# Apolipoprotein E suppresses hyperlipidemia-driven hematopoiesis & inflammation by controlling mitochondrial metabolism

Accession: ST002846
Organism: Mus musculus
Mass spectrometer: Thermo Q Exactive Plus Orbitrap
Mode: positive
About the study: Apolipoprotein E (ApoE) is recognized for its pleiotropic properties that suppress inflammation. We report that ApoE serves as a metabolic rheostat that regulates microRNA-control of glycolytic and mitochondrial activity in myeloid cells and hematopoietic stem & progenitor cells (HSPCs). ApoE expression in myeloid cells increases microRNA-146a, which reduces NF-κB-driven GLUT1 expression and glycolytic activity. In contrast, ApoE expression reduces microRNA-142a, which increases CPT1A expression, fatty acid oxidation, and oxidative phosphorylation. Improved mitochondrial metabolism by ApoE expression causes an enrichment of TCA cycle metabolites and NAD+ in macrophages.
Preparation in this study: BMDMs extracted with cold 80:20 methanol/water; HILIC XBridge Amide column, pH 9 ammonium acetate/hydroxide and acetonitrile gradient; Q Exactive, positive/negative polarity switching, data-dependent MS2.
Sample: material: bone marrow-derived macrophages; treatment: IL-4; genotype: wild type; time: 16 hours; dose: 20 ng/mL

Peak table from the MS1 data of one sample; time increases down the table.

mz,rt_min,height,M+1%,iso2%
565.083,13.13,2.6e5,-,-
161.993,13.13,2.2e5,-,-
220.004,13.13,1.5e5,-,-
164.003,13.13,1.0e5,-,-
217.938,13.13,8.9e4,-,-
362.018,13.13,7.9e4,-,-
203.962,13.13,7.8e4,-,-
631.148,13.13,7.7e4,-,-
179.982,13.16,1.8e6,-,-
424.064,13.16,1.4e6,6,-
142.021,13.16,6.5e5,-,-
306.075,13.16,5.4e5,-,-
397.102,13.16,4.0e5,-,-
281.021,13.16,3.2e5,-,-
143.024,13.16,3.1e5,-,-
265.044,13.16,2.7e5,-,-
348.991,13.16,2.6e5,-,-
194.079,13.16,1.9e5,-,-
142.034,13.16,1.9e5,-,-
587.066,13.16,1.5e5,-,-
328.057,13.16,1.4e5,-,-
166.013,13.16,1.2e5,-,-
364.965,13.16,1.1e5,-,-
262.027,13.16,1.1e5,-,-
251.175,13.16,1.0e5,-,-
303.003,13.16,9.8e4,-,-
492.241,13.16,9.7e4,-,-
193.118,13.16,9.6e4,-,-
272.172,13.16,9.4e4,-,-
609.048,13.16,9.3e4,-,-
164.001,13.16,8.7e4,-,-
261.977,13.16,8.6e4,-,-
419.084,13.16,8.4e4,-,-
731.107,13.16,8.1e4,-,-
245.999,13.16,7.8e4,-,-
569.055,13.19,7.9e5,14,-
247.167,13.19,7.4e5,-,-
590.089,13.19,4.0e5,25,-
171.186,13.19,3.3e5,-,-
591.038,13.19,3.0e5,-,-
142.031,13.19,2.9e5,-,-
337.172,13.19,2.5e5,-,-
310.009,13.19,1.9e5,-,-
710.074,13.19,1.6e5,-,-
444.031,13.19,1.5e5,-,-
142.036,13.19,1.4e5,-,-
732.056,13.19,1.1e5,-,-
141.965,13.19,9.8e4,-,-
450.019,13.22,1.0e6,12,-
465.993,13.22,2.0e5,-,-
613.019,13.22,1.1e5,-,-
114.070,13.22,8.4e4,-,-
192.050,13.24,3.4e5,-,-
203.140,13.27,1.0e5,-,-
398.129,13.27,7.7e4,-,-
263.053,13.30,1.3e5,-,-
487.975,13.30,1.0e5,-,-
283.019,13.30,7.8e4,-,-
164.074,13.33,2.7e5,-,-
277.103,13.33,2.3e5,-,-
472.001,13.33,2.2e5,-,-
204.148,13.33,1.7e5,-,-
261.037,13.36,1.4e5,-,-
203.141,13.36,1.2e5,-,-
225.132,13.36,1.2e5,-,-
335.064,13.36,9.8e4,-,-
261.131,13.41,1.9e5,-,-
203.160,13.41,1.0e5,-,-
84.057,13.41,8.0e4,-,-
165.014,13.41,7.9e4,-,-
220.009,13.44,4.6e5,-,-
96.922,13.44,4.3e5,-,-
223.075,13.44,3.0e5,-,-
112.896,13.44,1.9e5,-,-
303.048,13.44,1.6e5,-,-
219.134,13.44,1.5e5,-,-
464.235,13.44,1.3e5,-,-
82.945,13.44,1.2e5,-,-
133.134,13.44,1.1e5,-,-
339.046,13.44,1.0e5,-,-
235.983,13.44,1.0e5,-,-
121.974,13.44,1.0e5,-,-
321.058,13.44,9.3e4,-,-
343.040,13.44,9.3e4,-,-
203.158,13.44,7.9e4,-,-
80.948,13.47,3.5e5,-,-
217.105,13.47,2.3e5,-,-
247.004,13.47,2.2e5,-,-
340.081,13.47,2.0e5,-,-
180.979,13.47,1.6e5,-,-
229.141,13.47,1.5e5,-,-
305.157,13.47,1.3e5,-,-
98.919,13.47,1.0e5,-,-
320.109,13.47,7.4e4,-,-
263.088,13.50,1.0e6,13,-
285.069,13.50,1.8e5,-,-
326.061,13.52,3.4e5,-,-
445.098,13.52,8.2e4,-,-
342.035,13.58,8.3e4,-,-
186.016,13.61,9.6e5,-,-
338.076,13.61,2.4e5,-,-
258.980,13.61,1.5e5,-,-
205.118,13.61,1.2e5,-,-
378.017,13.61,9.7e4,-,-
276.155,13.64,1.6e6,10,-
236.998,13.64,1.3e6,6,-
316.051,13.64,1.1e6,18,14
252.972,13.64,5.2e5,-,-
275.025,13.64,4.9e5,12,11
297.007,13.64,4.8e5,17,10
199.144,13.64,4.6e5,-,-
298.137,13.64,3.0e5,-,-
297.057,13.64,2.8e5,-,-
291.130,13.64,2.6e5,-,-
315.067,13.64,2.2e5,-,-
298.097,13.64,2.2e5,-,-
199.999,13.64,2.1e5,-,-
271.054,13.64,1.9e5,-,-
312.981,13.64,1.6e5,-,-
207.998,13.64,1.5e5,-,-
331.007,13.64,1.4e5,-,-
313.035,13.64,1.2e5,-,-
407.030,13.64,1.2e5,-,-
256.030,13.64,1.2e5,-,-
332.029,13.64,1.1e5,-,-
317.132,13.64,1.0e5,-,-
274.954,13.64,1.0e5,-,-
318.989,13.64,9.8e4,-,-
262.140,13.64,7.9e4,-,-
223.008,13.64,7.5e4,-,-
274.041,13.64,7.4e4,-,-
360.058,13.64,7.4e4,-,-
429.013,13.64,7.3e4,-,-
152.071,13.64,7.3e4,-,-
289.981,13.66,7.7e4,-,-
309.046,13.69,8.5e4,-,-
184.046,13.72,2.5e5,-,-
183.979,13.72,1.5e5,-,-
287.064,13.75,3.5e5,-,-
398.069,13.75,1.3e5,-,-
611.101,13.75,1.2e5,-,-
306.093,13.75,1.0e5,-,-
207.053,13.75,1.0e5,-,-
84.057,13.75,7.5e4,-,-
184.064,13.78,1.1e6,-,-
60.045,13.78,1.1e6,-,-
325.092,13.78,1.1e6,9,-
184.082,13.78,1.0e6,-,-
288.058,13.78,7.9e5,11,-
309.166,13.78,7.9e5,-,-
184.080,13.78,7.7e5,-,-
262.051,13.78,7.5e5,-,-
284.033,13.78,6.9e5,-,-
184.062,13.78,4.4e5,-,-
357.122,13.78,4.2e5,19,-
184.084,13.78,4.2e5,-,-
323.068,13.78,3.1e5,-,-
184.166,13.78,3.0e5,-,-
398.082,13.78,2.9e5,-,-
184.060,13.78,2.8e5,-,-
278.064,13.78,2.4e5,-,-
264.014,13.78,2.2e5,-,-
206.065,13.78,1.9e5,-,-
184.043,13.78,1.8e5,-,-
184.101,13.78,1.7e5,-,-
532.187,13.78,1.7e5,-,-
206.064,13.78,1.4e5,-,-
420.064,13.78,1.2e5,-,-
283.019,13.78,1.2e5,-,-
395.109,13.78,1.1e5,-,-
369.056,13.78,1.1e5,-,-
188.008,13.78,1.1e5,-,-
266.076,13.78,8.3e4,-,-
308.579,13.78,7.7e4,-,-
363.048,13.78,7.6e4,-,-
389.121,13.80,1.2e6,12,-
228.037,13.80,1.2e6,7,-
422.036,13.80,9.1e5,-,-
347.074,13.80,5.3e5,-,-
185.071,13.80,5.2e5,-,-
323.181,13.80,3.2e5,29,-
125.000,13.80,3.1e5,-,-
242.126,13.80,3.0e5,-,-
375.098,13.80,2.8e5,19,-
282.041,13.80,2.7e5,-,-
405.095,13.80,2.0e5,-,-
307.090,13.80,2.0e5,-,-
266.064,13.80,1.9e5,-,-
364.044,13.80,1.7e5,-,-
326.085,13.80,1.3e5,-,-
418.157,13.80,1.2e5,-,-
411.103,13.80,1.2e5,-,-
588.075,13.80,1.1e5,-,-
279.988,13.80,1.1e5,-,-
427.106,13.80,1.1e5,-,-
247.082,13.80,1.0e5,-,-
342.062,13.80,9.2e4,-,-
98.984,13.80,8.9e4,-,-
478.216,13.80,8.2e4,-,-
292.142,13.80,7.7e4,-,-
184.066,13.83,1.2e6,-,-
244.011,13.83,5.3e5,-,-
304.032,13.83,3.0e5,-,-
297.588,13.83,2.9e5,-,-
183.981,13.83,2.7e5,-,-
426.991,13.83,2.7e5,-,-
310.040,13.83,2.4e5,-,-
184.169,13.83,2.4e5,-,-
206.047,13.83,2.3e5,-,-
348.067,13.83,2.0e5,-,-
300.006,13.83,2.0e5,-,-
405.009,13.83,1.7e5,-,-
184.086,13.83,1.6e5,-,-
326.014,13.83,1.6e5,-,-
334.137,13.83,1.2e5,-,-
203.047,13.83,1.1e5,-,-
362.009,13.83,9.5e4,-,-
266.011,13.83,9.0e4,-,-
349.183,13.83,8.3e4,-,-
166.027,13.83,8.2e4,-,-
582.210,13.83,8.2e4,-,-
612.126,13.86,2.7e5,-,-
535.041,13.86,1.3e5,-,-
446.135,13.86,1.2e5,-,-
205.155,13.89,5.1e5,-,-
188.140,13.89,8.0e4,-,-
243.074,13.94,1.4e5,-,-
606.084,13.97,2.3e5,-,-
98.919,13.97,7.4e4,-,-
129.139,14.00,1.6e5,-,-
290.146,14.03,2.4e5,-,-
292.009,14.03,1.0e5,-,-
278.956,14.03,9.8e4,-,-
222.005,14.06,9.0e5,-,-
158.165,14.06,5.6e5,-,-
261.037,14.06,1.1e5,-,-
106.972,14.08,7.4e4,-,-
599.186,14.17,1.0e6,21,6
149.129,14.17,7.4e5,7,-
621.167,14.17,2.1e5,21,-
78.956,14.17,1.4e5,-,-
466.112,14.20,3.0e5,-,-
262.140,14.20,2.6e5,-,-
427.095,14.28,8.2e5,15,7
449.077,14.28,1.3e5,-,-
598.068,14.31,4.1e5,19,-
603.023,14.31,1.1e5,-,-
426.007,14.31,7.7e4,-,-
500.023,14.31,7.7e4,-,-
404.025,14.34,3.3e5,-,-
319.161,14.40,7.3e4,-,-
243.074,14.46,2.7e5,-,-
177.061,14.46,1.9e5,-,-
133.089,14.46,9.2e4,-,-
282.179,14.46,8.4e4,-,-
193.035,14.46,8.1e4,-,-
155.079,14.46,8.0e4,-,-
189.135,14.49,1.6e6,9,-
206.027,14.49,3.4e5,-,-
133.091,14.49,2.5e5,-,-
218.186,14.49,7.4e4,-,-
157.097,14.51,7.9e4,-,-
101.071,14.54,1.2e6,-,-
484.276,14.54,9.7e5,27,-
70.065,14.54,9.6e5,-,-
170.129,14.54,3.5e5,-,-
215.088,14.54,2.2e5,-,-
214.647,14.54,1.8e5,-,-
260.208,14.54,1.5e5,-,-
127.073,14.54,1.2e5,-,-
392.246,14.54,9.8e4,-,-
323.040,14.54,9.0e4,-,-
307.062,14.54,7.7e4,-,-
296.116,14.54,7.5e4,-,-
570.998,14.57,1.8e6,24,17
183.061,14.57,1.4e6,12,-
225.072,14.57,8.7e5,11,-
545.960,14.57,7.0e5,-,-
166.051,14.57,6.1e5,9,9
132.077,14.57,4.5e5,-,-
182.032,14.57,4.4e5,-,-
589.992,14.57,4.2e5,-,-
444.031,14.57,3.9e5,-,-
425.044,14.57,3.1e5,-,-
133.093,14.57,2.9e5,-,-
124.024,14.57,2.2e5,-,-
662.065,14.57,1.9e5,-,-
530.971,14.57,1.7e5,-,-
649.021,14.57,1.6e5,-,-
506.278,14.57,1.3e5,-,-
567.939,14.57,1.0e5,-,-
170.093,14.57,1.0e5,-,-
133.155,14.57,9.8e4,-,-
187.058,14.57,9.2e4,-,-
142.035,14.57,8.0e4,-,-
226.086,14.57,8.0e4,-,-
678.041,14.57,7.9e4,-,-
206.077,14.60,1.4e6,-,-
640.092,14.60,7.8e5,19,-
175.109,14.60,5.9e5,-,-
224.088,14.60,4.8e5,-,-
546.999,14.60,3.6e5,27,-
260.186,14.60,2.8e5,-,-
272.092,14.60,2.1e5,-,-
150.113,14.60,2.0e5,-,-
631.019,14.60,1.6e5,39,-
196.004,14.60,1.4e5,-,-
646.996,14.60,1.2e5,-,-
60.064,14.60,9.9e4,-,-
507.963,14.60,9.8e4,-,-
260.178,14.60,9.6e4,-,-
139.050,14.60,9.4e4,-,-
591.991,14.60,9.2e4,-,-
445.233,14.60,7.9e4,-,-
175.034,14.60,7.8e4,-,-
322.168,14.60,7.6e4,-,-
182.025,14.60,7.5e4,-,-
70.065,14.62,9.2e5,-,-
147.076,14.62,4.8e5,-,-
179.128,14.62,4.1e5,-,-
175.111,14.62,3.7e5,-,-
134.094,14.62,3.0e5,-,-
261.194,14.62,2.5e5,-,-
175.125,14.62,2.3e5,-,-
508.017,14.62,2.2e5,-,-
260.183,14.62,2.2e5,-,-
130.097,14.62,1.9e5,-,-
294.173,14.62,1.8e5,-,-
551.968,14.62,1.7e5,-,-
531.970,14.62,1.4e5,-,-
262.051,14.62,1.2e5,-,-
199.001,14.62,1.1e5,-,-
175.205,14.62,1.1e5,-,-
274.274,14.62,9.1e4,-,-
116.066,14.62,8.5e4,-,-
259.060,14.62,7.7e4,-,-
347.335,14.62,7.7e4,-,-
189.168,14.62,7.7e4,-,-
558.159,14.65,1.2e6,24,-
175.116,14.65,8.8e5,-,-
197.101,14.65,5.1e5,-,-
194.118,14.65,5.1e5,-,-
526.033,14.65,3.6e5,22,-
395.195,14.65,3.5e5,19,-
309.129,14.65,2.2e5,-,-
208.075,14.65,2.1e5,-,-
190.107,14.65,2.0e5,-,-
199.999,14.65,1.8e5,-,-
252.144,14.65,1.6e5,-,-
185.022,14.65,1.5e5,-,-
175.129,14.65,1.4e5,-,-
190.143,14.65,1.3e5,-,-
615.180,14.65,1.3e5,-,-
580.142,14.65,1.1e5,-,-
174.149,14.65,9.1e4,-,-
547.958,14.65,7.8e4,-,-
140.002,14.68,7.6e5,-,-
586.976,14.68,3.7e5,14,-
529.969,14.68,3.6e5,-,-
124.087,14.68,3.4e5,-,-
589.009,14.68,3.2e5,-,-
351.158,14.68,2.9e5,-,-
551.952,14.68,2.5e5,31,-
185.059,14.68,2.2e5,-,-
682.113,14.68,2.2e5,-,-
237.979,14.68,1.7e5,-,-
158.093,14.68,1.7e5,-,-
567.928,14.68,1.4e5,-,-
213.075,14.68,1.4e5,-,-
201.072,14.68,1.2e5,-,-
189.150,14.68,1.1e5,-,-
200.073,14.68,9.6e4,-,-
190.157,14.68,9.5e4,-,-
590.994,14.68,9.3e4,-,-
202.056,14.68,9.1e4,-,-
193.118,14.68,8.7e4,-,-
546.962,14.68,8.5e4,-,-
370.208,14.68,8.1e4,-,-
134.103,14.68,8.1e4,-,-
249.063,14.68,7.6e4,-,-
165.113,14.68,7.6e4,-,-
744.082,14.71,1.3e6,24,5
176.116,14.71,7.4e5,-,-
324.158,14.71,1.6e5,-,-
191.139,14.71,1.5e5,-,-
207.078,14.71,1.2e5,-,-
175.146,14.71,9.5e4,-,-
189.152,14.74,1.3e5,-,-
766.063,14.74,1.3e5,-,-
175.127,14.76,3.2e5,-,-
227.070,14.76,1.5e5,-,-
175.132,14.76,9.9e4,-,-
338.174,14.76,9.9e4,-,-
175.093,14.76,7.5e4,-,-
175.113,14.79,5.0e5,-,-
676.077,14.79,2.2e5,31,-
147.103,14.79,2.1e5,-,-
640.045,14.79,1.3e5,-,-
180.105,14.79,9.1e4,-,-
288.132,14.82,1.4e5,-,-
